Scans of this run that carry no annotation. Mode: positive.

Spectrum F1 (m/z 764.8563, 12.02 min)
764.860;100
621.410;47
157.116;41
679.454;38
409.271;35
291.217;35
175.131;35
99.075;34
233.173;31
496.333;31
117.089;27
447.293;27
737.500;26
438.290;25
389.247;24
563.373;22
467.809;21
505.331;21
467.312;20
273.189;17
186.123;17
506.337;16

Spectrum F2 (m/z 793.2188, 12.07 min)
117.086;100
175.131;89
157.119;73
233.169;66
793.226;48
291.212;41
255.156;33
226.955;32
115.071;29
186.121;26
206.135;26
159.135;26
215.164;26
359.219;26
331.222;25
99.080;25
197.111;22
389.249;22
205.140;21
297.183;21
621.417;21
739.481;21

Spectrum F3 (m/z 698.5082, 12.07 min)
233.173;100
175.129;73
157.120;52
117.085;43
291.215;28
337.104;28
108.082;27
549.356;25
176.135;22
197.110;22
226.943;21
177.114;21
505.335;21
215.159;21
433.274;20
349.258;20
277.201;20
621.408;20
460.800;19
491.325;19
186.115;18
583.391;18

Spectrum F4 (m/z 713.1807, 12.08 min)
175.129;100
233.173;96
117.087;71
157.119;68
115.073;45
621.411;34
186.121;33
244.164;33
679.461;30
535.335;30
593.383;29
477.305;29
447.288;27
389.256;27
651.429;27
99.076;27
291.215;26
709.478;26
361.212;24
665.435;24
505.330;23
482.311;23

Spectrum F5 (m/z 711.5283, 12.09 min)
365.135;100
366.136;92
175.129;91
233.171;90
117.088;79
157.118;68
291.215;47
447.293;43
535.338;40
651.428;39
477.303;38
186.121;37
621.422;29
201.129;28
99.073;26
389.246;25
491.330;25
709.462;25
505.333;25
563.378;24
367.146;23
115.071;22

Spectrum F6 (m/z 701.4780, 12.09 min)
226.948;100
701.478;97
233.175;95
175.129;79
430.912;70
375.230;68
117.087;56
447.289;52
389.247;51
679.464;49
115.072;47
197.110;47
215.141;38
157.118;37
244.165;36
665.443;36
549.374;34
99.075;32
235.162;32
607.405;31
680.461;28
342.211;26

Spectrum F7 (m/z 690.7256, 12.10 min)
175.129;100
117.088;62
157.119;51
667.782;40
667.448;39
226.948;35
233.171;27
291.218;22
447.292;22
337.101;21
668.448;18
176.130;16
687.465;16
234.172;16
553.318;15
504.335;15
461.292;15
108.083;14
605.405;14
526.869;13
642.938;13
578.364;13

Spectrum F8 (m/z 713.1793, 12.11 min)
233.173;100
175.130;81
117.087;70
157.118;55
291.214;40
505.330;34
215.142;34
273.185;33
563.374;32
99.076;31
482.313;30
186.121;27
709.472;27
679.463;26
621.422;25
395.253;25
453.293;24
244.162;24
115.073;24
361.218;23
424.268;23
419.260;22

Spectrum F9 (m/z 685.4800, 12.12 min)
233.171;100
157.119;72
313.268;57
505.332;49
117.087;45
682.467;36
175.127;36
447.289;35
680.448;29
679.457;26
438.285;25
186.123;25
682.798;22
563.369;22
621.421;20
226.946;18
564.366;18
115.070;17
337.100;17
339.106;17
465.272;17
622.401;16

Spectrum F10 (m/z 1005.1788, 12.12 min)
1002.194;100
1002.706;90
1005.190;68
1003.207;48
1001.706;45
557.409;24
498.903;16
175.132;14
443.323;13
490.779;13
514.413;12
513.394;12
884.494;11
397.809;11
332.242;11
730.452;11
367.271;11
620.391;11
705.514;11
824.217;11
988.420;10
566.880;10

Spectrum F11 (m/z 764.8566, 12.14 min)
764.853;100
175.129;90
233.171;77
679.460;73
505.333;68
117.085;66
737.499;61
438.288;58
389.247;57
563.372;51
447.294;51
157.116;45
621.417;41
351.718;37
554.367;37
267.177;34
525.850;34
226.951;34
409.267;33
467.812;33
496.329;33
186.121;30

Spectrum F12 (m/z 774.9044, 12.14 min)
117.086;100
157.119;83
175.129;80
233.172;60
291.215;35
226.949;32
215.158;28
679.461;27
115.072;27
244.164;27
195.150;20
430.908;19
725.466;19
535.343;17
604.426;16
230.140;15
191.125;15
159.133;14
186.120;14
235.155;14
349.250;13
547.380;13

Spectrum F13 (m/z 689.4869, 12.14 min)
687.133;100
686.803;85
313.272;70
175.129;66
233.173;58
291.212;53
234.178;42
563.376;42
117.090;42
687.470;35
447.294;34
216.920;32
371.231;29
537.327;28
226.951;27
239.238;26
273.190;25
387.235;25
331.280;25
215.160;24
157.121;24
687.801;23

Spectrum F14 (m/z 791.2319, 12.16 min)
175.130;100
157.119;81
233.173;59
117.085;40
505.343;32
206.137;27
291.212;25
283.172;25
215.161;25
87.039;23
226.954;22
101.091;21
159.134;20
176.133;20
133.082;19
358.247;18
713.454;17
177.112;17
349.255;17
519.320;17
99.075;17
308.235;16

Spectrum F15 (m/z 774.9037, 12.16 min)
157.120;100
233.173;99
226.946;73
175.130;68
117.087;59
215.159;43
291.214;42
186.120;32
133.083;29
424.291;25
433.277;24
375.233;24
362.925;21
723.506;19
506.337;19
273.185;19
115.065;18
637.420;18
407.301;18
319.166;18
609.397;18
294.944;18

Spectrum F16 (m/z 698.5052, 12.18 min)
117.086;100
233.171;91
175.130;82
157.118;76
433.279;49
549.361;46
215.146;38
563.371;37
505.335;37
447.290;35
679.460;33
291.216;33
179.114;28
666.449;28
244.163;28
491.319;27
665.438;27
237.158;26
431.268;20
186.116;18
137.102;18
273.181;17

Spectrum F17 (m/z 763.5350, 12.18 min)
175.129;100
233.172;56
117.086;47
447.294;43
505.336;41
291.216;38
157.120;37
563.382;35
737.504;30
186.122;27
244.163;25
115.070;25
351.223;24
206.137;24
679.456;23
438.283;23
467.304;22
621.421;19
226.954;17
197.115;17
680.462;17
234.177;16

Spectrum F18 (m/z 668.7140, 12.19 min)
291.216;100
233.170;100
496.331;92
175.129;87
389.245;85
226.949;75
496.834;66
505.340;66
362.927;58
409.265;57
467.812;54
467.306;52
117.086;49
621.422;47
438.298;46
453.287;35
157.117;34
623.397;34
365.134;34
576.386;33
447.285;32
255.154;32

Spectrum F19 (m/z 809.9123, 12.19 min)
175.129;100
157.119;60
117.088;50
159.132;41
233.175;41
349.255;34
807.560;33
621.418;26
808.225;24
807.883;24
197.112;23
215.150;23
737.501;19
291.211;19
407.235;18
807.221;18
807.270;18
796.554;17
235.157;17
337.093;17
206.133;17
665.437;16

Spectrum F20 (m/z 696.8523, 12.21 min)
233.171;100
117.086;88
175.129;73
291.213;62
157.119;50
491.316;38
447.287;36
549.357;35
607.398;35
563.377;30
433.275;28
679.452;27
226.947;25
353.245;25
371.242;25
331.215;24
179.113;23
186.120;22
115.072;22
489.325;20
389.247;20
159.134;19

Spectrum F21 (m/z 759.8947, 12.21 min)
233.170;100
117.086;98
175.130;58
157.118;54
445.229;47
447.288;44
186.121;42
389.246;38
505.329;36
99.075;35
737.502;33
496.333;28
115.072;28
137.102;28
291.212;24
563.369;24
195.143;23
215.157;23
438.286;22
679.457;20
525.852;19
525.346;18

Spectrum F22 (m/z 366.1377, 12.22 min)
366.138;100
105.032;47
231.109;24
162.993;24
184.883;23
296.115;21

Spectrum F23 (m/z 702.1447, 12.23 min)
702.152;100
175.131;75
226.952;67
117.087;60
157.119;48
362.924;43
115.073;42
409.261;38
402.252;35
679.457;35
233.176;33
505.338;31
375.234;31
549.356;31
433.282;30
186.117;29
621.422;29
666.446;28
622.413;28
491.314;27
447.291;26
665.447;26

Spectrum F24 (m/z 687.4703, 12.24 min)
687.468;100
447.292;73
233.173;47
679.458;40
117.087;39
273.187;35
175.130;34
389.251;33
467.308;32
438.287;31
115.072;26
621.427;25
244.159;24
563.370;21
215.145;21
505.336;18
555.380;18
564.381;16
157.120;16
387.235;15
291.219;15
337.100;14

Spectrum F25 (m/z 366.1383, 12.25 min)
105.030;100
101.056;49
162.990;29
203.106;24
243.098;24

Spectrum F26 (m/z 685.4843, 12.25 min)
175.131;100
233.171;98
563.375;76
447.290;70
117.087;62
505.337;55
389.253;43
679.456;37
291.214;37
621.420;36
215.143;32
438.284;28
496.335;26
115.070;26
273.199;25
157.117;24
186.120;23
409.269;19
351.217;19
561.364;18
503.316;17
437.277;16

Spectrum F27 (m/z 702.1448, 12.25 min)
702.147;100
175.130;64
233.173;47
186.122;44
226.950;40
563.375;39
157.118;34
375.234;34
117.087;32
665.450;32
430.912;30
244.164;30
215.143;29
460.297;27
447.298;27
679.461;27
389.255;26
362.929;25
197.112;24
467.305;23
621.413;22
666.439;21

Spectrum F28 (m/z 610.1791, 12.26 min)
355.069;100
337.105;63
226.949;45
299.058;37
356.064;30
233.172;22
404.917;18
420.981;17
158.958;17
117.084;15
505.324;15
291.219;14
158.124;14
357.063;13
175.130;13
221.086;13
491.043;13
373.080;12
240.092;12
582.349;12
365.132;12
456.304;11

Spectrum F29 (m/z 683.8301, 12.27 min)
365.132;100
366.137;85
233.171;74
175.130;66
338.104;60
337.103;60
447.288;51
679.457;49
389.248;45
117.089;45
563.374;39
621.417;39
505.332;35
186.121;30
367.143;30
157.119;28
438.286;25
622.418;24
215.147;23
291.216;17
680.467;16
331.224;16

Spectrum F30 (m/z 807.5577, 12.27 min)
175.129;100
157.118;61
117.088;54
233.173;39
115.070;30
581.365;25
807.554;25
389.247;23
795.548;22
737.495;19
186.122;17
505.331;17
447.285;17
215.163;16
251.183;16
407.297;16
349.249;15
679.455;15
328.754;15
259.168;15
665.451;14
592.368;13

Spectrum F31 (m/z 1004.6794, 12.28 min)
1002.207;100
1004.686;95
1001.696;64
1002.703;41
513.388;35
557.415;28
514.394;18
349.251;11
566.890;10
226.950;8
488.328;8
375.200;7
995.685;7
430.917;6
444.794;6
385.998;6
558.415;6
1001.204;6
464.332;6
466.793;6
769.556;6
249.108;6

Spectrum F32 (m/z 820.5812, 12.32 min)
233.173;100
117.088;49
157.117;46
175.131;33
291.215;29
621.421;23
159.135;23
389.244;22
794.874;19
737.535;16
273.182;16
795.540;15
525.356;14
505.328;13
215.162;13
365.253;13
679.467;12
99.077;12
177.113;12
226.949;11
425.314;11
399.812;11

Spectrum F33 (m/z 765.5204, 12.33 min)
765.521;100
233.173;69
157.119;62
175.130;60
679.463;50
117.089;46
215.143;43
505.329;36
99.076;35
737.505;32
496.332;31
467.314;28
438.288;26
563.371;25
389.250;25
554.371;23
763.537;23
273.184;22
468.296;21
380.246;21
621.415;20
137.102;17

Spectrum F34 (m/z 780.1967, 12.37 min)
117.087;100
233.170;81
157.119;65
186.120;41
175.130;37
273.183;31
291.211;29
519.331;26
778.545;26
215.150;25
226.950;24
159.132;23
505.335;22
432.265;22
777.864;21
737.499;21
133.081;20
778.194;19
490.314;18
680.464;18
380.240;18
409.265;18

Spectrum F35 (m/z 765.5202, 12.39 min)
765.517;100
175.128;93
233.172;75
157.118;52
117.086;42
409.271;41
763.202;40
291.215;39
763.531;38
99.076;38
447.293;36
438.297;31
186.124;30
115.069;28
410.253;28
505.339;28
679.458;27
389.253;26
737.521;25
273.182;25
763.884;25
234.179;24

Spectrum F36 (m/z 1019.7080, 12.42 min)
1016.730;100
1017.241;81
1019.717;60
1017.737;60
1016.239;57
117.089;37
291.221;24
233.172;18
115.073;17
853.584;17
737.504;17
795.550;16
206.137;15
273.185;15
389.250;15
738.494;14
854.594;14
563.362;13
663.195;13
292.259;12
133.087;12
534.874;11

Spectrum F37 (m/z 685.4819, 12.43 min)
117.087;100
447.293;95
186.121;82
233.172;80
175.130;79
679.458;79
505.333;76
563.373;71
389.251;69
438.287;69
215.144;59
157.118;56
621.417;54
409.267;50
467.305;46
291.216;45
273.183;41
244.162;36
409.764;34
380.243;34
448.294;30
115.072;29

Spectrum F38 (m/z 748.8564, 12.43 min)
117.087;100
175.129;97
233.174;73
157.119;57
99.078;50
505.332;31
273.184;30
447.293;29
87.041;24
695.450;24
234.173;22
244.166;21
564.381;20
389.245;20
226.948;20
177.108;20
521.323;19
215.162;18
176.136;18
463.288;18
637.407;18
223.141;17

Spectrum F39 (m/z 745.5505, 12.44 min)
233.171;100
175.130;87
157.118;68
226.951;45
117.086;40
291.217;39
447.287;29
115.072;29
215.143;28
505.330;26
234.175;26
215.166;22
197.113;21
147.097;21
637.402;20
191.122;20
463.285;19
273.189;19
347.195;19
679.455;19
579.390;18
223.144;17

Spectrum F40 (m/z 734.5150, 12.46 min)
117.088;100
226.948;86
233.172;73
175.131;70
172.103;56
651.436;54
157.115;46
293.203;43
362.923;43
621.420;42
419.270;40
482.328;38
115.070;37
453.296;37
511.833;35
679.455;31
349.252;31
215.139;31
535.345;30
159.128;30
294.934;30
361.220;28

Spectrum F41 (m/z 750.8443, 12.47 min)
750.844;100
175.131;57
157.118;46
291.216;41
115.071;37
621.416;37
737.508;35
695.460;35
99.075;32
233.173;29
197.111;29
117.087;29
215.140;28
496.334;26
447.290;26
563.374;25
679.461;25
417.763;24
331.202;24
467.319;23
579.364;22
389.247;21

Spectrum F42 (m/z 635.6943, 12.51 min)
226.948;100
175.128;30
362.922;20
367.142;14
117.088;13
430.910;13
435.250;12
233.172;12
292.221;12
133.087;12
453.841;12
294.932;12
216.925;11
371.233;11
157.116;11
227.954;11
366.142;11
382.912;10
564.705;9
158.960;9
291.211;9
197.111;9

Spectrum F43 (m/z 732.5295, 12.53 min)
175.129;100
233.173;76
117.088;38
157.122;36
651.430;34
115.070;30
453.288;24
361.218;24
505.330;23
621.415;22
226.949;22
477.302;21
389.248;20
291.217;20
593.384;19
215.144;16
419.262;16
99.078;16
97.062;16
395.248;16
365.141;15
206.138;15

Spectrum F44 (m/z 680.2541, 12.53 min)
365.134;100
337.103;52
366.138;22
338.105;10
117.087;7
447.290;4
621.419;4
505.335;4
563.376;3
389.247;3
175.132;3
233.172;3
367.137;3
495.271;2
157.119;2
339.108;2
115.068;2
448.301;2
226.948;2
607.397;1
99.076;1
496.334;1

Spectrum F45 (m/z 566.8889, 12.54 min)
226.949;100
158.961;15
362.929;10
337.097;10
299.304;9
365.129;8
439.288;7
430.911;7
386.244;6
338.086;6
381.874;6
165.097;6
451.126;5
302.231;5
310.309;5
251.135;5
546.032;5
382.990;5
228.959;5
216.000;5
161.018;4
164.912;4

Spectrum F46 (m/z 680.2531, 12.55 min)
365.134;100
337.103;47
366.135;19
338.105;9
175.128;6
505.332;6
389.249;5
447.289;4
621.413;4
563.375;4
233.171;3
551.329;3
117.085;3
607.391;3
157.121;2
367.138;2
622.418;2
495.256;2
663.448;2
291.214;2
331.207;2
186.120;2

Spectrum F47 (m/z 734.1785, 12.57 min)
117.086;100
233.173;73
175.130;68
157.119;51
226.947;43
108.082;37
115.071;35
679.448;35
447.294;35
477.303;34
505.331;28
361.216;27
535.343;24
652.444;24
291.210;23
419.255;23
511.328;23
496.324;22
482.322;21
195.147;21
709.469;19
453.286;18

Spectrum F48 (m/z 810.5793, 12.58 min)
117.087;100
233.171;66
115.071;50
175.128;45
157.118;34
99.077;31
291.216;25
505.332;24
679.464;19
535.351;15
226.946;14
387.224;14
767.508;14
234.174;13
621.411;13
765.530;13
259.159;13
561.355;12
215.162;12
477.315;12
362.924;11
235.159;11

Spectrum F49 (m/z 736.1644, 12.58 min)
157.118;100
736.155;78
117.087;71
226.948;69
233.172;66
563.387;40
535.342;39
429.281;38
175.128;37
115.072;37
467.302;36
291.211;35
424.770;34
482.313;31
447.294;31
593.387;31
186.120;31
108.081;29
453.291;29
337.099;28
505.333;28
99.076;27

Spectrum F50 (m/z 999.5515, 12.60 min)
337.103;100
513.392;25
338.104;19
685.434;13
557.421;11
558.421;7
686.439;6
339.111;5
514.391;5
149.093;4
293.136;4
177.109;3
273.108;3
463.828;2
646.501;2
133.081;2
250.115;2
321.153;2
601.434;2
485.839;2
345.771;2
442.325;2

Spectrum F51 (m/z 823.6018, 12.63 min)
117.087;100
233.171;72
175.129;71
99.076;34
115.071;33
215.140;32
226.950;32
157.120;29
820.917;24
505.330;21
369.739;21
795.539;20
737.509;19
463.297;19
292.212;18
438.286;18
383.256;16
621.409;15
783.515;15
273.183;15
563.363;15
223.138;15

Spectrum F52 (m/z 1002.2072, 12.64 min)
337.103;100
1002.211;41
338.108;22
513.390;11
557.422;9
685.435;9
339.115;7
226.948;7
514.398;5
686.432;5
466.806;4
999.561;3
702.862;3
486.328;3
293.133;2
485.874;2
1000.050;2
233.174;2
337.157;2
583.414;2
807.512;2
255.131;2

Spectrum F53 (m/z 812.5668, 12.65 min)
175.130;100
233.176;81
99.076;43
157.119;35
117.087;32
226.953;30
115.072;29
215.162;28
810.575;26
430.913;25
273.186;23
362.925;22
538.880;21
158.962;19
216.134;19
291.211;17
454.294;17
447.285;17
793.527;17
369.251;17
159.135;16
179.116;16

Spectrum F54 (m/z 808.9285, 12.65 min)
117.087;100
157.119;59
233.172;58
175.127;55
291.214;41
115.070;38
362.923;25
177.111;25
133.081;24
195.143;24
651.430;22
569.382;21
99.074;20
224.165;18
215.141;18
795.542;17
159.136;17
313.199;17
234.181;16
264.181;16
102.097;16
185.112;15

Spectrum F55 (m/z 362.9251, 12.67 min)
105.029;100
106.032;11
163.072;8
169.077;6
90.972;5
361.187;5
163.056;4
270.146;4
243.093;3
344.272;3

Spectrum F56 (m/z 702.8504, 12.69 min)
365.134;100
175.129;49
226.947;40
117.086;36
233.170;34
362.926;27
430.915;17
447.289;17
679.451;15
563.379;15
291.212;14
157.119;13
621.419;12
409.266;12
294.940;10
133.083;9
622.413;9
186.122;9
467.309;9
525.849;9
505.337;8
337.103;8

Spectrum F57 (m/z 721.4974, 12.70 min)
233.174;100
117.088;52
721.488;48
226.945;38
175.129;33
237.159;33
433.279;31
157.115;27
438.289;26
621.418;25
554.362;24
447.290;24
665.441;22
115.074;22
518.837;20
375.239;19
496.331;19
206.137;19
431.279;19
179.113;19
718.467;18
663.440;17

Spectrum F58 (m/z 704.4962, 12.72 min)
365.135;100
175.131;24
226.948;17
233.169;16
117.088;13
447.290;12
366.135;10
362.926;8
505.337;7
430.913;6
621.416;6
291.217;5
389.245;5
679.460;5
108.082;5
563.380;4
173.111;4
244.170;4
349.255;4
133.078;4
429.273;4
701.817;3

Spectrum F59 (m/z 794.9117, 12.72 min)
175.128;100
117.087;83
115.071;44
233.171;44
157.120;35
215.157;26
255.153;21
665.452;21
447.296;19
159.136;19
547.365;18
695.442;17
738.483;16
389.284;16
562.359;16
407.299;15
419.275;15
563.382;15
679.489;15
310.222;14
337.106;14
723.482;14

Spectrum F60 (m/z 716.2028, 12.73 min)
175.129;100
233.174;84
117.089;77
447.294;55
99.074;43
433.279;41
337.103;32
177.109;31
375.235;30
157.120;28
349.261;28
137.103;25
313.195;24
291.211;24
273.180;23
491.320;23
115.071;22
197.108;21
489.824;20
234.178;19
679.455;18
621.423;17

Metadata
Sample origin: Mus musculus
MS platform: maXis
Strain: C57BL/6NHsd
Material: feces
Data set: Letrozole Treated Mice Fecal Metabolome
